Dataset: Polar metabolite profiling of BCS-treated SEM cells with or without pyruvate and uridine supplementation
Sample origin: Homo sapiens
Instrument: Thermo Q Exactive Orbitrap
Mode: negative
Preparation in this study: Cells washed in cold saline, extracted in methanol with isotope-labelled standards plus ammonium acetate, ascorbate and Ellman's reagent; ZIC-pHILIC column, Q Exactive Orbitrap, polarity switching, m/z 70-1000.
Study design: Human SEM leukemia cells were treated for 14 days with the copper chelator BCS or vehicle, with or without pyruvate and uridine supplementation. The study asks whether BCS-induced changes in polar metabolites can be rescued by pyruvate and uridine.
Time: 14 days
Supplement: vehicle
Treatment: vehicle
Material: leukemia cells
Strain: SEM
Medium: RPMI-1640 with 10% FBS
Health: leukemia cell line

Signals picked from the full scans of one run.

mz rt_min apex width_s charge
147.020 2.94 2.8e6 81 -
180.988 2.97 3.4e6 76 -
94.980 3.00 2.4e6 6 -
138.020 3.02 2.5e6 17 -
121.029 3.02 1.8e6 20 1
222.982 3.05 2.0e7 59 -
366.970 3.05 1.7e6 21 -
381.970 3.27 4.5e6 23 1
126.968 3.27 2.9e6 7 -
412.955 3.27 1.5e6 16 -
378.988 3.27 1.4e6 19 1
164.989 3.30 7.2e6 88 1
138.020 3.30 2.7e6 9 -
122.991 3.30 2.6e6 7 -
136.994 3.30 1.5e6 72 -
319.969 3.32 4.7e6 15 -
410.960 3.32 1.9e7 16 1
129.019 3.32 1.4e6 22 -
170.009 3.32 1.4e6 15 -
126.968 3.37 4.9e6 6 -
124.991 3.37 2.1e6 15 -
458.909 3.40 2.3e7 36 1
396.998 3.40 2.1e6 29 1
126.968 3.45 6.1e6 4 -
122.991 3.45 6.1e6 9 -
94.980 3.47 2.4e6 55 -
365.975 3.52 7.9e6 31 -
107.991 3.52 2.3e6 15 -
274.984 3.52 1.7e6 28 1
428.933 3.54 2.2e7 41 -
110.991 3.54 7.9e6 15 -
426.937 3.59 1.8e8 46 1
292.964 3.59 8.4e6 53 1
129.019 3.59 6.1e6 7 -
338.958 3.59 4.8e6 43 1
429.935 3.59 4.0e6 31 -
122.991 3.62 1.1e7 10 -
110.991 3.64 1.0e7 6 -
126.968 3.64 9.4e6 18 -
142.963 3.64 3.6e6 57 -
184.961 3.67 6.9e7 65 -
289.953 3.67 2.2e6 54 -
186.957 3.69 6.5e6 54 1
154.963 3.74 2.3e7 67 -
291.957 3.74 1.8e6 44 -
228.951 3.76 1.2e7 53 -
382.947 3.76 2.2e6 53 -
156.959 3.76 2.1e6 67 -
185.964 3.79 4.6e6 51 -
395.167 3.79 1.4e6 6 -
170.958 3.81 1.8e6 48 -
126.968 3.84 8.5e6 42 -
94.996 3.86 1.7e6 15 -
812.923 3.86 1.6e6 19 -
395.180 3.86 1.6e6 9 -
153.988 3.91 1.4e6 10 -
155.976 3.91 1.3e6 29 -
110.991 3.93 2.2e7 21 -
123.009 3.93 2.2e6 67 -
155.966 3.93 1.6e6 53 -
106.996 3.93 1.6e6 7 -
257.873 3.96 3.0e6 10 -
257.963 3.96 2.9e6 13 -
394.759 3.96 2.3e6 11 -
197.977 3.98 1.4e6 15 -
205.974 4.03 1.5e6 15 -
106.996 4.06 2.3e6 6 -
261.973 4.06 2.0e6 7 -
823.915 4.06 1.7e6 6 -
258.010 4.08 4.4e6 16 -
122.991 4.08 2.8e7 26 -
258.090 4.08 3.8e6 10 -
395.173 4.08 2.6e6 16 -
98.743 4.08 2.6e6 23 -
395.008 4.10 4.3e6 13 -
257.992 4.11 6.1e6 10 -
822.913 4.11 3.7e6 56 -
154.995 4.15 1.6e6 16 -
394.760 4.18 2.7e6 6 -
148.994 4.20 2.1e7 12 -
812.923 4.20 2.3e6 7 -
129.019 4.20 1.9e6 7 -
138.988 4.23 2.9e6 9 -
394.881 4.25 1.6e6 6 -
87.885 4.25 7.8e6 23 -
87.996 4.25 2.1e6 12 -
258.085 4.25 2.1e6 4 -
189.992 4.25 1.7e6 10 -
823.916 4.28 1.8e6 9 -
153.988 4.30 1.5e6 7 -
395.173 4.32 3.5e6 16 -
258.017 4.32 2.3e6 12 -
228.997 4.35 1.5e6 9 -
382.965 4.37 2.2e6 9 -
257.999 4.37 5.2e6 25 -
94.996 4.37 4.2e6 61 -
306.971 4.37 2.1e6 7 -
395.186 4.40 2.2e6 4 -
153.988 4.40 1.8e6 9 -
153.992 4.42 1.2e7 63 -
151.981 4.42 6.0e6 42 -
87.996 4.42 3.0e6 12 -
262.983 4.42 2.5e6 9 -
123.986 4.42 2.4e6 47 -
229.016 4.42 1.4e6 20 -
122.991 4.45 3.5e7 9 1
138.020 4.45 2.4e7 37 1
257.970 4.45 1.4e7 6 -
138.988 4.45 4.3e6 9 -
138.991 4.45 2.0e6 10 -
112.987 4.45 1.8e6 40 -
207.982 4.45 1.6e6 15 -
155.976 4.45 1.4e6 25 -
394.743 4.47 1.9e6 7 -
258.019 4.47 1.9e6 6 -
245.981 4.47 1.0e7 94 -
257.868 4.47 4.2e6 18 -
185.969 4.47 4.2e6 104 -
226.008 4.47 4.2e6 16 -
214.987 4.47 2.1e6 39 -
138.991 4.47 1.9e6 18 -
206.990 4.47 1.4e6 19 -
394.923 4.49 6.5e6 25 -
233.981 4.50 1.6e7 98 -
124.994 4.50 7.2e6 126 -
274.980 4.50 7.0e6 97 -
124.987 4.50 2.1e6 104 -
154.996 4.50 1.6e6 20 -
88.107 4.50 1.3e6 12 -
87.996 4.52 2.9e6 7 -
394.751 4.54 2.9e6 18 -
396.021 4.54 1.4e6 15 -
257.937 4.54 1.7e6 15 -
200.013 4.54 1.5e6 25 -
213.992 4.57 9.9e6 105 -
228.997 4.57 1.7e6 15 -
258.099 4.59 1.6e6 25 -
122.991 4.59 3.8e7 20 -
135.986 4.59 4.2e6 76 -
140.990 4.59 1.6e6 16 -
188.984 4.59 1.3e6 10 -
309.984 4.62 5.2e6 91 -
197.977 4.62 2.6e6 6 -
138.968 4.62 2.5e6 13 -
202.987 4.62 1.7e6 31 -
204.979 4.64 5.8e6 97 -
87.996 4.64 3.0e6 7 -
106.996 4.64 2.8e6 16 -
112.987 4.64 1.8e6 6 -
261.980 4.66 2.0e7 99 -
257.945 4.66 2.5e6 41 -
205.986 4.67 1.5e7 101 -
257.992 4.67 1.3e7 29 -
170.995 4.67 1.1e7 105 -
168.984 4.67 9.6e6 116 -
244.973 4.67 6.3e6 94 -
257.999 4.67 6.2e6 7 -
225.997 4.67 2.7e6 9 -
138.991 4.67 2.4e6 9 -
305.978 4.67 1.4e6 15 -
259.963 4.67 1.4e6 6 -
394.896 4.69 3.4e6 7 -
201.001 4.69 2.7e6 54 -
212.018 4.69 1.6e6 20 -
199.010 4.72 1.3e7 101 -
106.996 4.72 3.0e6 20 -
201.021 4.72 2.2e6 48 -
228.951 4.72 2.0e6 6 -
153.988 4.72 1.7e6 7 -
154.995 4.72 1.4e6 13 -
201.992 4.74 3.6e6 80 -
177.979 4.74 3.1e6 66 -
111.994 4.74 2.5e6 75 -
234.985 4.74 2.5e6 16 -
174.002 4.74 2.1e6 15 -
214.995 4.74 1.7e6 7 -
353.974 4.74 1.3e6 8 -
395.168 4.76 3.3e6 5 -
260.968 4.76 1.7e6 6 -
229.998 4.76 1.6e6 16 -
123.994 4.79 2.9e6 16 -
197.481 4.79 2.3e6 12 -
184.022 4.79 2.0e6 10 -
228.997 4.79 1.6e6 32 -
167.988 4.79 1.3e6 9 -
307.015 4.81 1.3e6 7 -
258.088 4.81 4.7e6 11 -
232.986 4.81 2.7e6 23 -
153.988 4.81 2.0e6 10 -
205.974 4.81 1.8e6 19 -
88.107 4.81 1.6e6 13 -
243.985 4.81 1.6e6 13 -
188.984 4.81 1.4e6 12 -
87.885 4.84 1.4e7 44 -
123.999 4.84 4.0e6 99 -
134.007 4.84 2.2e6 57 -
199.991 4.84 1.7e6 7 -
138.020 4.86 2.9e7 31 -
260.987 4.86 2.2e7 105 -
232.974 4.86 1.9e7 99 -
228.978 4.86 3.7e6 60 -
306.967 4.86 2.8e6 7 -
202.987 4.86 2.2e6 16 -
286.971 4.86 1.5e6 9 -
229.998 4.86 1.3e6 6 -
257.937 4.88 1.6e6 22 -
257.864 4.88 1.5e6 10 -
151.981 4.89 6.6e6 38 -
394.999 4.89 4.8e6 75 -
139.985 4.89 2.7e6 91 -
140.990 4.89 1.5e6 12 -
141.985 4.89 1.4e6 6 -
174.984 4.91 9.0e6 88 -
230.981 4.91 5.4e6 7 -
232.986 4.91 2.7e6 6 -
138.968 4.91 1.8e6 9 -
112.987 4.91 1.8e6 15 -
395.050 4.93 2.1e6 6 -
306.949 4.93 1.8e6 73 -
110.991 4.93 3.1e7 72 -
154.985 4.93 9.7e6 114 -
217.986 4.93 8.1e6 101 -
229.959 4.93 5.5e6 6 -
173.007 4.93 1.7e6 10 -
262.983 4.95 2.3e6 7 -
231.990 4.96 2.0e7 99 -
196.979 4.96 1.6e7 105 -
257.995 4.96 1.5e7 104 -
227.005 4.96 1.4e7 102 -
257.992 4.96 1.2e7 57 -
214.987 4.96 3.3e6 25 -
175.010 4.96 3.3e6 67 -
234.969 4.96 2.8e6 15 -
153.988 4.96 2.4e6 7 -
138.991 4.96 2.3e6 7 -
791.017 4.96 2.2e6 9 -
277.975 4.98 4.7e6 90 -
394.912 5.00 1.1e7 51 -
261.204 5.00 2.4e6 105 -
257.967 5.01 1.5e7 105 -
395.168 5.01 3.3e6 4 -
306.967 5.01 2.7e6 7 -
189.992 5.01 2.3e6 56 -
241.974 5.01 1.7e6 16 -
246.984 5.01 1.4e6 8 -
305.978 5.01 1.4e6 18 -
197.987 5.03 1.6e8 105 -
216.979 5.03 5.6e6 95 -
261.995 5.03 4.2e6 82 -
138.988 5.03 4.1e6 60 -
207.982 5.03 1.8e6 16 -
229.016 5.03 1.4e6 22 -
258.100 5.05 1.6e6 2 -
87.996 5.06 5.0e6 10 -
214.995 5.06 2.0e6 7 -
153.992 5.08 1.2e7 31 -
138.991 5.08 2.1e6 6 -
257.953 5.10 7.2e6 61 -
258.004 5.10 5.2e6 89 -
258.018 5.10 2.9e6 61 -
395.188 5.10 2.0e6 7 -
307.015 5.10 1.6e6 15 -
259.984 5.11 2.4e8 105 -
229.986 5.11 1.9e8 105 -
350.975 5.11 7.9e7 105 1
231.982 5.11 1.8e7 97 -
242.982 5.11 1.3e7 97 -
138.990 5.11 2.3e6 6 -
151.994 5.11 1.7e6 19 -
171.015 5.13 4.1e6 99 -
235.977 5.13 2.1e6 18 -
154.995 5.13 1.9e6 26 -
167.005 5.13 1.3e6 7 -
169.992 5.15 1.5e8 107 -
198.990 5.15 1.3e7 104 -
275.972 5.15 4.7e6 101 -
212.984 5.15 2.8e6 94 -
396.021 5.17 1.6e6 22 -
257.981 5.18 2.2e9 105 1
138.986 5.18 3.0e8 105 -
140.982 5.18 1.4e7 104 -
203.995 5.18 6.4e6 79 -
215.994 5.18 5.2e6 91 -
258.977 5.18 4.5e6 10 -
306.967 5.18 2.7e6 9 -
112.987 5.18 2.2e6 19 -
202.987 5.18 1.9e6 6 -
108.003 5.18 1.6e6 9 -
184.023 5.18 1.6e6 19 -
228.008 5.18 1.3e6 9 -
304.977 5.20 5.6e6 89 -
262.987 5.20 2.9e6 53 -
88.106 5.23 2.0e6 12 -
188.984 5.23 1.4e6 12 -
352.970 5.25 8.1e6 91 -
87.996 5.25 5.3e6 6 -
273.976 5.28 4.3e7 105 -
139.989 5.28 2.0e7 101 1
305.970 5.28 4.5e6 23 -
88.107 5.28 2.3e6 9 -
151.981 5.30 6.5e6 26 -
162.002 5.30 3.8e6 88 -
189.979 5.30 1.3e6 18 -
110.991 5.32 2.9e7 20 -
87.885 5.32 1.9e7 26 -
200.017 5.32 1.9e7 102 -
257.970 5.32 1.3e7 50 -
199.982 5.32 8.0e6 102 -
172.023 5.32 7.0e6 98 -
107.991 5.32 5.7e6 126 -
308.990 5.32 5.2e6 89 -
201.001 5.32 2.8e6 37 -
207.982 5.32 1.8e6 7 -
87.996 5.35 5.0e6 6 -
106.996 5.35 3.7e6 29 -
88.106 5.35 2.3e6 7 -
174.002 5.35 2.3e6 51 -
123.986 5.35 1.8e6 28 -
168.045 5.35 1.6e6 16 -
307.015 5.37 1.3e6 6 -
397.963 5.37 3.1e7 98 -
230.990 5.37 2.4e7 99 -
795.940 5.37 3.2e6 26 -
232.993 5.37 2.7e6 23 -
139.023 5.37 2.5e6 54 -
214.995 5.37 2.0e6 7 -
152.989 5.40 1.8e8 117 -
171.988 5.40 7.3e6 94 -
257.999 5.40 5.4e6 20 -
398.958 5.40 5.0e6 67 -
212.017 5.40 1.7e6 26 -
112.987 5.40 1.7e6 7 -
262.983 5.42 1.9e6 6 -
303.974 5.42 3.9e7 98 -
122.991 5.42 3.7e7 22 -
198.002 5.42 2.4e6 89 -
278.983 5.42 1.9e6 25 -
154.996 5.42 1.7e6 7 -
188.984 5.42 1.6e6 12 -
394.895 5.44 4.6e6 17 -
394.881 5.44 2.7e6 16 -
138.020 5.45 2.7e7 41 -
260.980 5.45 2.4e7 95 -
226.008 5.45 3.8e6 59 -
78.905 5.45 1.4e6 97 -
306.985 5.47 3.7e8 102 -
260.992 5.47 2.9e7 91 -
257.959 5.47 7.9e6 85 -
257.945 5.47 2.9e6 51 -
394.965 5.47 2.5e9 95 1
790.942 5.47 4.4e8 63 -
792.940 5.47 1.0e8 63 1
308.981 5.47 3.4e7 97 -
276.988 5.47 1.4e7 77 -
153.992 5.47 1.1e7 16 1
98.743 5.47 5.3e6 94 -
321.984 5.47 5.0e6 26 -
256.973 5.47 3.9e6 42 -
205.974 5.47 2.0e6 10 -
310.976 5.47 1.3e6 7 -
395.914 5.49 1.9e6 98 -
94.996 5.50 2.9e6 12 -
259.970 5.50 2.5e6 18 -
257.878 5.50 2.0e6 9 -
301.011 5.51 2.5e6 63 -
153.997 5.52 1.8e8 98 1
791.945 5.52 1.5e8 63 -
394.944 5.52 2.0e7 86 -
87.996 5.52 6.3e6 9 -
243.985 5.52 2.1e6 9 -
200.013 5.52 1.8e6 18 -
88.108 5.52 1.7e6 9 -
207.982 5.52 1.4e6 12 -
398.966 5.54 4.6e6 70 -
277.995 5.54 4.3e6 34 -
395.007 5.56 6.7e6 22 -
307.015 5.56 1.4e6 13 -
307.989 5.57 4.8e7 97 -
275.979 5.57 4.5e7 104 -
258.090 5.57 6.4e6 25 -
230.981 5.57 6.2e6 6 -
395.172 5.57 5.6e6 10 -
87.883 5.57 5.5e6 38 -
257.868 5.57 3.9e6 13 -
175.010 5.57 2.7e6 13 -
791.017 5.57 2.6e6 28 -
138.968 5.57 1.7e6 10 -
352.981 5.57 1.5e6 12 -
258.010 5.59 7.0e6 56 -
307.022 5.59 1.8e6 64 -
153.992 5.59 1.0e7 7 1
262.985 5.59 2.6e6 9 -
88.107 5.59 2.4e6 18 -
205.974 5.59 1.7e6 6 -
168.045 5.59 1.6e6 12 -
394.750 5.61 3.5e6 13 -
112.987 5.62 1.4e6 9 -
184.961 5.62 1.3e6 7 -
257.875 5.64 3.6e6 6 -
228.997 5.64 1.3e6 13 -
